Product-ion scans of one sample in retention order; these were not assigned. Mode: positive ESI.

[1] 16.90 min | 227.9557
(163.939, 100), (117.935, 43), (145.927, 31), (100.931, 30), (97.970, 27), (135.941, 25), (162.908, 23), (118.942, 20), (165.939, 19), (128.989, 18)

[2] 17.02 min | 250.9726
(115.959, 100), (133.970, 20), (113.965, 13), (116.958, 12), (184.023, 11), (168.923, 11), (173.872, 11), (143.861, 10), (167.920, 10), (62.942, 10)

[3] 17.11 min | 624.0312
(622.029, 100), (540.005, 12), (477.987, 5), (558.014, 5), (393.969, 3), (475.991, 3), (455.987, 3), (331.953, 2), (624.031, 2), (413.975, 2)

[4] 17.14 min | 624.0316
(622.029, 100), (540.005, 13), (477.988, 5), (558.015, 4), (393.969, 3), (475.992, 3), (455.986, 3), (624.031, 2), (415.972, 2)

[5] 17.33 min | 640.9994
(602.016, 100), (622.021, 18), (603.016, 15), (447.780, 14), (290.928, 14), (300.988, 14), (439.794, 14), (582.010, 13), (359.390, 13), (387.914, 12)

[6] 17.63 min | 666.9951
(622.027, 100), (623.031, 32), (540.001, 17), (614.989, 15), (268.809, 8), (268.910, 8), (573.655, 8), (318.811, 7), (378.935, 7), (301.212, 7)

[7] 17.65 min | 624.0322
(622.029, 100), (540.005, 14), (477.988, 5), (558.015, 4), (393.969, 3), (475.992, 3), (413.975, 3), (455.985, 3), (415.971, 2), (624.031, 2)

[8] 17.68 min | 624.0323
(622.029, 100), (540.005, 13), (477.988, 6), (558.015, 4), (475.993, 3), (393.970, 3), (455.987, 3), (413.976, 2), (415.972, 2), (624.033, 2)

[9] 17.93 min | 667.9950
(622.026, 100), (623.029, 23), (540.008, 18), (558.011, 9), (624.033, 9), (540.864, 7), (375.858, 7), (621.008, 6), (137.841, 6), (541.009, 6)

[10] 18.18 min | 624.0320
(622.028, 100), (540.005, 13), (477.988, 6), (558.015, 4), (393.970, 3), (475.992, 3), (455.987, 3), (624.031, 3), (413.975, 2), (331.953, 2)

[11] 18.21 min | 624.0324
(622.029, 100), (540.005, 15), (477.988, 5), (558.015, 4), (393.971, 4), (475.992, 4), (455.987, 3), (413.976, 3), (624.031, 3), (415.971, 3)

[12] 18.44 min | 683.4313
(683.431, 100), (426.183, 14), (204.979, 13), (175.078, 12), (481.753, 12), (623.061, 12), (320.059, 11), (237.109, 11), (316.283, 11), (519.524, 11)

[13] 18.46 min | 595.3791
(595.378, 100), (313.207, 9), (305.030, 7), (258.891, 7), (355.831, 7), (292.915, 7), (351.174, 7), (511.980, 7), (243.124, 7), (337.275, 7)

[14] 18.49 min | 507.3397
(507.341, 100), (142.066, 12), (334.739, 11), (325.196, 11), (333.003, 11), (162.910, 10), (352.375, 10), (45.912, 10), (185.011, 10), (302.967, 9)

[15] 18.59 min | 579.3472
(579.352, 100), (315.142, 15), (301.138, 15), (327.226, 11), (170.059, 9), (255.086, 9), (270.935, 9), (162.909, 9), (297.227, 9), (216.101, 9)

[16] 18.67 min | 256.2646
(256.263, 100), (115.965, 30), (117.958, 21), (203.892, 17), (76.088, 16), (135.971, 15), (52.939, 15), (140.996, 15), (143.010, 14), (153.985, 14)

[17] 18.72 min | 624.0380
(622.034, 100), (540.010, 14), (477.992, 6), (558.019, 5), (455.990, 4), (393.973, 3), (624.038, 3), (475.997, 3), (413.979, 2), (541.012, 2)

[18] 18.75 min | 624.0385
(622.035, 100), (540.011, 12), (477.994, 6), (558.021, 5), (393.974, 4), (475.997, 4), (624.039, 3), (413.980, 3), (455.990, 3), (331.957, 2)

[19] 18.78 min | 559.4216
(559.424, 100), (476.971, 10), (356.255, 8), (557.486, 8), (101.069, 8), (280.097, 8), (367.981, 8), (425.138, 8), (229.036, 7), (201.011, 7)

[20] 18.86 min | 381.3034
(338.348, 100), (125.096, 99), (177.164, 91), (198.194, 86), (123.120, 81), (214.260, 80), (105.072, 77), (381.303, 67), (149.134, 66), (282.275, 66)

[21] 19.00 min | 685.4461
(685.447, 100), (683.443, 18), (138.094, 14), (444.330, 13), (278.833, 13), (327.246, 13), (543.329, 12), (301.143, 12), (521.035, 12), (587.091, 12)

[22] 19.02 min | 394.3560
(394.354, 100), (134.100, 32), (324.277, 9), (128.983, 6), (257.202, 6), (184.894, 5), (339.174, 5), (131.000, 5), (168.005, 5), (376.778, 5)

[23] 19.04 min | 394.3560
(394.357, 100), (134.101, 18), (323.273, 8), (135.106, 6), (184.990, 4), (255.080, 3), (335.069, 3), (170.999, 3), (322.259, 3), (179.030, 3)

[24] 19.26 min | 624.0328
(622.029, 100), (540.006, 15), (477.989, 7), (558.015, 6), (475.993, 5), (393.968, 4), (413.978, 3), (415.972, 3), (624.034, 3), (455.987, 3)

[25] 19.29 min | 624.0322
(622.028, 100), (540.006, 15), (558.013, 5), (477.990, 5), (475.993, 4), (393.971, 4), (455.985, 3), (331.953, 3), (624.033, 3), (413.977, 2)

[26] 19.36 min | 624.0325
(622.029, 100), (540.007, 16), (477.989, 7), (558.015, 6), (393.971, 4), (475.994, 4), (413.979, 3), (455.986, 2), (624.035, 2), (289.942, 2)

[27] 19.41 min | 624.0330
(622.030, 100), (540.006, 14), (558.017, 6), (477.987, 5), (393.970, 4), (455.987, 3), (475.993, 3), (331.953, 3), (624.030, 3), (351.959, 3)

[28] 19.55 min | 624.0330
(622.029, 100), (540.005, 16), (477.988, 5), (558.015, 5), (393.970, 4), (475.993, 3), (624.034, 3), (331.955, 3), (455.988, 3), (413.976, 2)

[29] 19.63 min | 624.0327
(622.029, 100), (540.005, 15), (477.989, 6), (393.970, 5), (475.992, 4), (558.016, 4), (624.033, 4), (413.976, 3), (415.972, 3), (331.954, 2)

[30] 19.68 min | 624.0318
(622.029, 100), (540.006, 14), (477.989, 6), (558.017, 5), (475.993, 4), (624.032, 4), (393.971, 4), (331.952, 3), (413.977, 3), (455.987, 3)

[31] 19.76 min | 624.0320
(622.029, 100), (540.005, 12), (477.988, 6), (558.015, 4), (475.993, 3), (393.969, 3), (624.033, 3), (455.985, 3), (415.971, 2), (413.977, 2)

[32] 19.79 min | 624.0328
(622.029, 100), (540.006, 14), (477.989, 5), (558.015, 5), (393.972, 4), (455.986, 4), (413.976, 3), (475.993, 3), (624.034, 3)

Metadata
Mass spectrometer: maXis
Study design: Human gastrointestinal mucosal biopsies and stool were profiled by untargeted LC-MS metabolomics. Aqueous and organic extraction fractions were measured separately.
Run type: blank
Method: organic extract, maXis
Data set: Human dataset
Repository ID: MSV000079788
